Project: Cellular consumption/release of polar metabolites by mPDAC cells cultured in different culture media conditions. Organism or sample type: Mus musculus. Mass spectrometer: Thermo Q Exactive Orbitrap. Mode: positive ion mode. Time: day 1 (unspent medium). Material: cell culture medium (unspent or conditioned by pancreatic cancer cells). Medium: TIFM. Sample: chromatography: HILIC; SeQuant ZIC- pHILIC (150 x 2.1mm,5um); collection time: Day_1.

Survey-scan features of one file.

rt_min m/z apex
2.58 615.372 9.9e4
2.58 276.181 7.1e4
2.58 152.129 6.4e4
2.58 431.393 4.4e4
2.60 114.092 4.9e5
2.60 172.117 4.6e5
2.60 204.124 1.7e5
2.60 424.002 1.2e5
2.60 188.128 1.1e5
2.60 189.124 9.4e4
2.60 342.203 9.1e4
2.60 168.077 7.4e4
2.60 147.064 6.9e4
2.60 139.018 5.7e4
2.60 298.348 5.5e4
2.60 144.048 5.2e4
2.62 190.128 4.0e5
2.62 234.078 3.7e5
2.62 227.176 2.8e5
2.62 188.121 2.6e5
2.62 491.138 1.8e5
2.62 333.335 1.8e5
2.62 587.341 1.2e5
2.62 148.097 1.2e5
2.62 185.093 1.1e5
2.62 298.090 8.4e4
2.62 136.043 8.1e4
2.62 159.490 8.1e4
2.62 247.167 7.9e4
2.62 130.061 6.9e4
2.62 981.279 5.1e4
2.62 134.118 5.0e4
2.64 372.348 1.6e5
2.64 273.038 9.6e4
2.64 222.113 5.5e4
2.64 187.108 4.5e4
2.66 147.081 6.5e4
2.66 103.087 5.7e4
2.66 134.072 5.7e4
2.68 152.111 5.4e5
2.68 335.358 1.9e5
2.68 206.139 1.4e5
2.68 212.106 9.3e4
2.68 112.087 7.6e4
2.68 416.374 7.1e4
2.68 235.119 7.0e4
2.68 210.113 4.7e4
2.70 214.100 9.1e4
2.70 138.092 7.1e4
2.70 140.119 6.1e4
2.70 184.109 6.0e4
2.70 132.066 4.6e4
2.70 187.097 4.5e4
2.70 403.362 3.7e4
2.73 154.045 1.0e5
2.73 208.064 9.1e4
2.73 213.124 5.3e4
2.73 170.129 4.9e4
2.75 125.071 3.1e5
2.75 148.118 9.5e4
2.75 171.121 4.6e4
2.77 172.097 1.5e5
2.77 252.145 7.8e4
2.77 106.077 5.4e4
2.77 163.098 4.7e4
2.77 213.094 3.7e4
2.79 145.098 1.2e5
2.79 143.155 1.0e5
2.79 133.076 8.2e4
2.79 221.101 5.8e4
2.79 104.067 4.5e4
2.79 401.383 4.0e4
2.81 151.097 7.1e5
2.81 113.071 2.9e5
2.81 137.091 1.1e5
2.81 213.074 5.9e4
2.81 125.091 4.7e4
2.81 980.279 3.8e4
2.83 168.124 8.0e5
2.83 105.074 2.6e5
2.83 180.125 1.3e5
2.83 164.067 7.4e4
2.83 212.106 6.3e4
2.83 309.151 4.8e4
2.83 196.081 4.2e4
2.83 177.124 3.9e4
2.85 332.332 6.3e5
2.85 424.029 5.3e4
2.85 242.285 4.8e4
2.85 814.689 3.8e4
2.87 311.130 3.2e5
2.87 310.133 1.3e5
2.87 214.254 1.1e5
2.87 74.060 4.7e4
2.87 228.233 3.9e4
2.89 298.098 8.4e4
2.89 212.085 5.9e4
2.89 165.106 4.1e4
2.91 308.131 5.5e5
2.91 141.079 4.4e5
2.91 322.911 6.7e4
2.91 311.139 5.2e4
2.91 179.127 4.4e4
2.91 293.157 3.9e4
2.91 136.062 3.8e4
2.93 156.077 1.0e5
2.93 413.108 8.9e4
2.93 220.150 6.5e4
2.93 187.061 5.0e4
2.93 152.071 3.7e4
2.95 146.111 1.0e5
2.95 400.888 7.8e4
2.97 208.155 2.5e5
2.97 294.207 7.3e4
2.99 281.150 8.9e4
2.99 75.100 4.0e4
3.01 176.092 4.6e4
3.01 104.075 4.5e4
3.03 196.071 1.2e5
3.03 175.109 1.1e5
3.03 413.267 4.1e4
3.05 149.102 2.3e5
3.05 185.129 1.7e5
3.05 104.067 5.1e4
3.05 332.150 4.9e4
3.07 934.642 4.3e4
3.09 212.087 4.8e4
3.11 438.437 1.7e5
3.11 472.443 6.1e4
3.11 713.609 5.6e4
3.11 719.561 5.0e4
3.11 483.410 4.5e4
3.11 685.577 4.4e4
3.11 281.139 4.3e4
3.11 149.060 4.3e4
3.11 809.684 4.0e4
3.13 686.574 1.7e5
3.13 158.097 5.9e4
3.13 778.641 5.0e4
3.13 683.544 4.6e4
3.13 362.291 4.2e4
3.13 691.529 3.9e4
3.13 146.082 3.8e4
3.13 227.201 3.7e4
3.15 677.703 4.3e4
3.15 366.374 4.3e4
3.15 163.108 4.1e4
3.17 208.134 5.2e4
3.17 663.455 4.4e4
3.19 420.426 6.3e4
3.19 340.349 5.2e4
3.19 766.530 3.8e4
3.21 120.056 4.8e4
3.23 129.081 5.9e4
3.25 198.186 4.2e4
3.27 521.514 8.4e4
3.27 842.712 6.2e4
3.27 117.447 4.3e4
3.29 310.311 1.3e5
3.29 630.619 1.0e5
3.29 352.322 6.0e4
3.29 814.690 5.1e4
3.29 602.589 4.7e4
3.29 242.285 3.9e4
3.31 275.278 3.8e4
3.33 423.999 4.9e4
3.33 258.244 3.8e4
3.35 520.511 2.2e5
3.35 648.464 6.1e4
3.35 172.072 3.8e4
3.37 700.628 2.4e5
3.37 405.200 4.8e4
3.37 401.248 4.0e4
3.39 496.422 4.9e4
3.39 133.064 4.5e4
3.39 208.109 4.3e4
3.39 548.542 4.0e4
3.41 386.328 5.4e4
3.41 614.484 5.3e4
3.41 246.207 5.1e4
3.41 163.076 4.7e4
3.41 135.104 4.3e4
3.41 194.155 3.7e4
3.43 213.160 6.0e4
3.43 452.396 5.5e4
3.43 284.198 5.1e4
3.43 278.249 4.9e4
3.43 512.505 4.7e4
3.43 441.389 4.6e4
3.43 318.301 4.5e4
3.43 540.537 3.9e4
3.43 848.699 3.8e4
3.45 144.102 1.6e5
3.45 246.243 1.0e5
3.45 368.426 8.5e4
3.45 158.093 6.0e4
3.45 211.170 5.4e4
3.45 292.015 5.2e4
3.45 540.449 4.9e4
3.45 250.179 4.2e4
